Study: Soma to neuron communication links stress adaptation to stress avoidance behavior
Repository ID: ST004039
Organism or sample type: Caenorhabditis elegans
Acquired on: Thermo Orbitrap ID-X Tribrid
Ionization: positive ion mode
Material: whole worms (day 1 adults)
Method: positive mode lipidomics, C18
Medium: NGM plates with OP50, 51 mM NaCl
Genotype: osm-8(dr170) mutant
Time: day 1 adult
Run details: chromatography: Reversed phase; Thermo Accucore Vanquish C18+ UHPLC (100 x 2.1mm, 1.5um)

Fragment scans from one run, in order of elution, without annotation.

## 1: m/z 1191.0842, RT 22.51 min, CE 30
strong (>30%): 182.364 809.166

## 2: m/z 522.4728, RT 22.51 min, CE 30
strong (>30%): 88.112 102.128 219.969 288.801 307.287

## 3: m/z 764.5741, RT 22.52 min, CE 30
strong (>30%): 102.128
weak (<5%): 90.249 153.454 329.799 499.863

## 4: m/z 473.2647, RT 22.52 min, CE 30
strong (>30%): 59.060 88.112
medium (5-30%): 87.046 432.916

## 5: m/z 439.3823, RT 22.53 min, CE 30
strong (>30%): 61.359 89.060 90.359 127.654 159.119 190.725 209.373

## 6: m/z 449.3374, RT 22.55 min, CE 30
strong (>30%): 59.060
medium (5-30%): 163.414 246.543

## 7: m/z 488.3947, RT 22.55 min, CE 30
strong (>30%): 53.360 54.125 74.096 88.112 102.127 105.762 111.362 180.774

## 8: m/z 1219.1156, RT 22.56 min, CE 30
strong (>30%): 169.485 377.306

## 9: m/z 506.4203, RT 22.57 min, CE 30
strong (>30%): 88.112 129.827 144.036 210.969 219.241 318.127

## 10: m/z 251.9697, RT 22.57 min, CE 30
strong (>30%): 102.128
medium (5-30%): 76.135 104.086 180.956

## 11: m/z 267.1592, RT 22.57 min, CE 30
strong (>30%): 55.760 102.592 135.855 162.916

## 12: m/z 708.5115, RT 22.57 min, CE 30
strong (>30%): 495.270 530.809 551.329 607.386
medium (5-30%): 210.163

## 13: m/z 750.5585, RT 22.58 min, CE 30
strong (>30%): 88.112

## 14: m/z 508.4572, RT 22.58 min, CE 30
strong (>30%): 88.112 118.123
medium (5-30%): 55.929 231.782 243.181 277.147 331.670

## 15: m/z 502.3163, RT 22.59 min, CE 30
strong (>30%): 88.112
medium (5-30%): 91.114 116.082 315.026

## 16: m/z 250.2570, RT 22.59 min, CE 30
strong (>30%): 118.123 132.138 133.142
medium (5-30%): 119.126

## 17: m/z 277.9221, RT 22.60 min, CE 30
strong (>30%): 107.967 132.139 146.154
medium (5-30%): 54.082 60.958 208.819

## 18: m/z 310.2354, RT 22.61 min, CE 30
strong (>30%): 50.922 92.568 297.749 310.237

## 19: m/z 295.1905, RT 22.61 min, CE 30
strong (>30%): 64.718 87.056 131.354

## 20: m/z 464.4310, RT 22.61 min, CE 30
strong (>30%): 74.096
medium (5-30%): 83.011 88.112 143.142

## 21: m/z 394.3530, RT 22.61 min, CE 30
strong (>30%): 85.025 88.112 89.059 90.001 133.086

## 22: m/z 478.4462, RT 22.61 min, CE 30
strong (>30%): 88.112

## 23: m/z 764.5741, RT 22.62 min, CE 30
strong (>30%): 102.128
weak (<5%): 165.117 278.868 380.786

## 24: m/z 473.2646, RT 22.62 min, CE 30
strong (>30%): 59.060 88.112 96.917 146.920 148.024 207.032 282.996

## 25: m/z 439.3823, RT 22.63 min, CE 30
strong (>30%): 84.965 133.086 147.816 175.932 401.081

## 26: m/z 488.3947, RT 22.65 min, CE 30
strong (>30%): 62.924 78.759 88.112 118.385 159.147

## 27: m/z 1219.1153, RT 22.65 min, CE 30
strong (>30%): 144.185 267.268 414.378 510.314 804.293 822.560 917.821

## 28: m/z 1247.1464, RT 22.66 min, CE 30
strong (>30%): 141.426 204.662 282.936

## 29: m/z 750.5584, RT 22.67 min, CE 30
strong (>30%): 88.112

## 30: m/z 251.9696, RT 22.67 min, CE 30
strong (>30%): 102.128
medium (5-30%): 52.706 53.759 70.219 146.837 147.307 207.427 231.701

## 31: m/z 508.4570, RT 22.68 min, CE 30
strong (>30%): 88.112 102.127 121.973 142.842 195.889 442.772 446.349

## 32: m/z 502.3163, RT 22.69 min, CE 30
strong (>30%): 88.112
medium (5-30%): 77.592 368.857 421.013

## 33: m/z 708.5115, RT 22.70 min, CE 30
strong (>30%): 76.062 145.001 190.082 240.775 241.228 316.326 380.899 495.269 551.323 607.397 663.450

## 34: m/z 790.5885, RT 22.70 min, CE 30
strong (>30%): 89.060 119.814 123.532 133.086 277.614 494.472

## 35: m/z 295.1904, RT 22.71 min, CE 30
strong (>30%): 61.312 64.814 176.373 243.197

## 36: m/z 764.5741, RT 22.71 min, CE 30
strong (>30%): 102.128

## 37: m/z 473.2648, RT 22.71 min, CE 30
strong (>30%): 59.060 88.113
medium (5-30%): 87.052 440.263

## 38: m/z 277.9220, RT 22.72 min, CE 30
strong (>30%): 64.394 68.232 83.398 107.967 146.155 179.170 194.284

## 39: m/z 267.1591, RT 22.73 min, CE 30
strong (>30%): 64.478 135.380

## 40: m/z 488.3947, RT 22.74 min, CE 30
strong (>30%): 88.112 121.913 126.139 170.908

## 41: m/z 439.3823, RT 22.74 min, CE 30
strong (>30%): 74.016 88.113 144.042 215.799

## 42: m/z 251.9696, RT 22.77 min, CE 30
strong (>30%): 102.127
medium (5-30%): 86.099 87.951 118.122

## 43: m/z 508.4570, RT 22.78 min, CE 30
strong (>30%): 58.750 88.112 116.952 154.404 349.959

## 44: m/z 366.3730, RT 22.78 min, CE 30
strong (>30%): 59.029 64.078 88.112 98.918 366.375

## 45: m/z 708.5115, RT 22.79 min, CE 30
strong (>30%): 75.950 495.266 551.328 607.389 663.457

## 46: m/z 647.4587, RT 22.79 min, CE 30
strong (>30%): 647.458
medium (5-30%): 74.401 161.638 181.765 211.338

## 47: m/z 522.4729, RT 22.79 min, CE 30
strong (>30%): 85.061 85.996 88.112 90.107 102.128 129.031 269.804 274.700 307.226 477.578

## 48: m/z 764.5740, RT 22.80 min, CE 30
strong (>30%): 102.128
weak (<5%): 84.105 92.588 127.508 282.014

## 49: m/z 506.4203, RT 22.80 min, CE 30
strong (>30%): 63.049 63.528 88.112 241.241

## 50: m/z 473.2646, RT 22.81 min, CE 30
strong (>30%): 59.060 67.388
medium (5-30%): 58.357 87.055 177.255 305.141

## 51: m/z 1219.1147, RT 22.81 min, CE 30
strong (>30%): 134.552 140.366 304.560 351.177 854.728

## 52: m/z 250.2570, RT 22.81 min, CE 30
strong (>30%): 118.122 132.138 133.142
medium (5-30%): 179.157

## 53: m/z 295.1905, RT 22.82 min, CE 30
strong (>30%): 52.948 56.518 76.631 137.860 143.829

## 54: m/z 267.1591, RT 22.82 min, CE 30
strong (>30%): 62.286 67.716 71.298 85.284 159.243 205.868

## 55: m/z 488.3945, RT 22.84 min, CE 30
strong (>30%): 59.264 88.112 175.339 478.510

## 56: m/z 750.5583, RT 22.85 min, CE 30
strong (>30%): 88.112

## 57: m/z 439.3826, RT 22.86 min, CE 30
strong (>30%): 66.689 95.430 133.086

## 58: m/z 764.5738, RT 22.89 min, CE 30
strong (>30%): 102.128

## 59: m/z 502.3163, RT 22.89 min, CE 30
strong (>30%): 88.112
medium (5-30%): 67.646 87.472 91.354 92.148 127.236 155.534 204.083 323.314

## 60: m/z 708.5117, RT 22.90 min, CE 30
strong (>30%): 495.271 551.329 607.389
medium (5-30%): 101.995 104.055 108.062 118.031

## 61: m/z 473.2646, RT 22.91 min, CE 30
strong (>30%): 59.060
medium (5-30%): 94.857 186.855 215.921 215.955

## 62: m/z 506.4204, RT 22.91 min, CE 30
strong (>30%): 53.989 88.112 102.928 178.993 318.166

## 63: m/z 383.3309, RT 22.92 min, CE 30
strong (>30%): 383.331
medium (5-30%): 58.441 91.157 116.480 128.072 253.150

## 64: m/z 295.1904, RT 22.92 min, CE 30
strong (>30%): 83.420 227.347 290.103

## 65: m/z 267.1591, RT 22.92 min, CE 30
strong (>30%): 52.026 60.014 81.919 85.056 95.922 115.057 118.108 119.958 120.981 123.081 123.937 124.855 132.084 190.932

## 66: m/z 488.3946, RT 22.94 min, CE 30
strong (>30%): 78.394 96.649 100.737 101.262 190.543

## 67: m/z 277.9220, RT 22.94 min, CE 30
strong (>30%): 55.445 107.967 132.138
medium (5-30%): 83.431 142.649

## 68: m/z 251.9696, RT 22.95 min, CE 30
strong (>30%): 102.128
medium (5-30%): 50.894 52.638 71.914 213.507

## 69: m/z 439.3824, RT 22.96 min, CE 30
strong (>30%): 89.060 111.386 126.659 133.085 194.128

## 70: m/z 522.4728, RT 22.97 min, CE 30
strong (>30%): 70.752 88.112 88.568 221.360 222.368 305.585
medium (5-30%): 56.226 215.461

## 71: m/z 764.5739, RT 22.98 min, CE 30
strong (>30%): 102.128

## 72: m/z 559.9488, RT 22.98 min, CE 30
strong (>30%): 63.517 79.428 201.388 543.907

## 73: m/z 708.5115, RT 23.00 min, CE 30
strong (>30%): 76.081 164.157 495.266 551.333 607.390

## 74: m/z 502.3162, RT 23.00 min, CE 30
strong (>30%): 88.112
medium (5-30%): 56.832 101.465 115.219 217.041 277.239

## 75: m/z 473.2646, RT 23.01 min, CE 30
strong (>30%): 59.060
medium (5-30%): 53.994 60.997 119.106

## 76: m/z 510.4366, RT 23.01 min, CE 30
strong (>30%): 66.190 76.368 82.860 97.548 98.565 109.221 234.449 253.460 382.418

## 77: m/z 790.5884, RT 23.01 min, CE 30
strong (>30%): 89.060 97.935 133.087 183.830 193.999 674.879

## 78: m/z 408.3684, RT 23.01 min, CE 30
strong (>30%): 59.631 98.820 131.698 230.204 236.819 395.055

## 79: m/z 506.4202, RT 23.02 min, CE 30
strong (>30%): 57.640 58.114 64.985 88.112 160.339 249.379 331.686

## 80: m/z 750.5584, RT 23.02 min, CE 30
strong (>30%): 88.112

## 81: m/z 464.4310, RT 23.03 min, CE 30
strong (>30%): 74.096
medium (5-30%): 88.112 154.625 178.097

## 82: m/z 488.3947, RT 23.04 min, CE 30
strong (>30%): 51.916 54.143 102.128 196.499 334.931

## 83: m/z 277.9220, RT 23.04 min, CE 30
strong (>30%): 58.738 62.551 64.337 71.640 103.119 105.416 107.462 107.967 146.154 186.253

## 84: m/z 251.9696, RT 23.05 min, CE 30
strong (>30%): 102.127
medium (5-30%): 51.653 83.731 94.921 110.256 112.765 220.691 249.930

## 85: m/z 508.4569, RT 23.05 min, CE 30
strong (>30%): 88.112 332.347 396.465 504.196

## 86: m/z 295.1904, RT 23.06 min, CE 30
strong (>30%): 55.565 67.387 108.452 110.840 125.736

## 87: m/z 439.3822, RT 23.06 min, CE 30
strong (>30%): 52.626 89.060 299.609

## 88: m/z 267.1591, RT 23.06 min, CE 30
strong (>30%): 93.839 118.099 149.554 186.507 191.993 216.600

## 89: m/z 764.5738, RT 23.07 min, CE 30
strong (>30%): 102.128

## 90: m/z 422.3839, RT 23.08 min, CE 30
strong (>30%): 56.225 66.411 134.194 216.555 247.288 284.084

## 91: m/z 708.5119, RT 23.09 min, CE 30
strong (>30%): 425.877 495.263 537.061 551.329
